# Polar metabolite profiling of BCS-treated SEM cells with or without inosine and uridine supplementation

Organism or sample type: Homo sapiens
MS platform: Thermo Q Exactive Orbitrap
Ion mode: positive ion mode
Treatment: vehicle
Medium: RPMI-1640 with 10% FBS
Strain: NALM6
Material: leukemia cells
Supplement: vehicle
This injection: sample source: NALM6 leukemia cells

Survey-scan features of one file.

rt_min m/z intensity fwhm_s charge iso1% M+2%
9.33 285.094 2.8e5 169 - - -
9.33 391.047 2.1e5 16 - - -
9.33 425.053 2.1e5 15 - - -
9.33 507.079 2.1e5 20 - - -
9.33 126.019 1.9e5 10 - - -
9.33 283.078 1.9e5 68 - - -
9.33 259.044 1.4e5 18 - - -
9.33 407.081 1.3e5 12 - - -
9.33 414.060 1.2e5 21 - - -
9.33 140.034 1.2e5 93 - - -
9.35 156.029 1.0e6 24 - - -
9.35 235.092 7.0e5 18 - - -
9.35 146.045 6.8e5 27 - - -
9.35 215.016 5.4e5 18 - - -
9.35 193.034 3.2e5 13 - - -
9.35 381.042 3.1e5 27 - - -
9.35 371.035 2.7e5 14 - - -
9.35 235.056 2.3e5 28 - - -
9.35 173.056 1.9e5 31 - - -
9.35 429.087 1.6e5 18 - - -
9.35 218.066 1.4e5 45 - - -
9.35 746.567 1.3e5 13 - - -
9.35 449.013 1.2e5 5 - - -
9.37 206.066 5.0e5 30 - - -
9.37 249.045 4.9e5 17 - - -
9.37 451.050 4.5e5 20 - - -
9.37 336.326 2.5e5 217 - - -
9.37 197.056 1.6e5 16 - - -
9.37 197.044 1.4e5 29 - - -
9.37 481.100 1.3e5 15 - - -
9.37 131.118 1.2e5 10 - - -
9.37 149.057 1.1e5 12 - - -
9.37 432.042 1.1e5 12 - - -
9.39 386.092 3.6e5 14 - - -
9.39 113.023 3.0e5 23 - - -
9.39 306.082 2.3e5 16 - - -
9.39 194.085 1.9e5 241 - - -
9.39 148.054 1.9e5 24 - - -
9.39 172.024 1.6e5 79 - - -
9.39 185.056 1.5e5 8 - - -
9.39 301.066 1.5e5 18 - - -
9.39 118.050 1.4e5 14 - - -
9.39 373.074 1.3e5 18 - - -
9.41 368.082 3.6e5 13 - - -
9.41 249.000 2.8e5 16 - - -
9.41 243.050 2.8e5 44 - - -
9.41 234.061 2.7e5 25 - - -
9.41 276.090 2.5e5 28 - - -
9.41 155.045 2.1e5 59 - - -
9.41 100.039 2.0e5 27 - - -
9.41 74.060 1.9e5 76 - - -
9.41 256.030 1.7e5 25 - - -
9.41 214.082 1.6e5 13 - - -
9.41 414.124 1.5e5 10 - - -
9.41 168.029 1.4e5 17 - - -
9.41 231.061 1.4e5 16 - - -
9.41 524.105 1.4e5 45 - - -
9.41 207.061 1.2e5 22 - - -
9.41 210.050 1.1e5 10 - - -
9.43 213.098 8.9e5 200 - - -
9.43 446.094 6.8e5 17 - - -
9.43 291.082 4.3e5 18 - - -
9.43 472.129 3.7e5 42 - - -
9.43 337.087 3.5e5 18 - - -
9.43 314.107 3.5e5 42 - - -
9.43 427.087 2.9e5 17 - - -
9.43 663.453 2.1e5 116 - - -
9.43 460.110 1.9e5 17 - - -
9.43 445.098 1.9e5 17 - - -
9.43 189.039 1.5e5 15 - - -
9.43 332.061 1.4e5 51 - - -
9.43 286.055 1.2e5 28 - - -
9.43 470.114 1.2e5 16 - - -
9.43 332.045 1.1e5 21 - - -
9.43 141.066 1.1e5 9 - - -
9.43 106.086 1.0e5 42 - - -
9.44 257.076 9.4e5 10 - - -
9.44 251.087 7.4e5 8 - - -
9.44 303.082 7.2e5 10 - - -
9.44 304.066 7.1e5 13 - - -
9.44 277.102 6.5e5 9 - - -
9.44 288.071 6.3e5 14 - - -
9.44 385.061 5.2e5 9 - - -
9.44 164.103 5.0e5 9 - - -
9.44 249.108 5.0e5 13 - - -
9.44 348.055 4.3e5 10 - - -
9.44 532.114 3.9e5 7 - - -
9.44 406.058 3.3e5 8 - - -
9.44 247.092 3.0e5 12 - - -
9.44 423.016 3.0e5 10 - - -
9.44 164.055 2.8e5 23 - - -
9.44 258.060 2.3e5 23 - - -
9.44 212.055 2.0e5 27 - - -
9.44 285.071 1.7e5 9 - - -
9.44 202.071 1.6e5 17 - - -
9.44 462.054 1.6e5 8 - - -
9.44 273.071 1.5e5 15 - - -
9.44 329.061 1.4e5 9 - - -
9.44 225.039 1.3e5 12 - - -
9.44 320.108 1.3e5 9 - - -
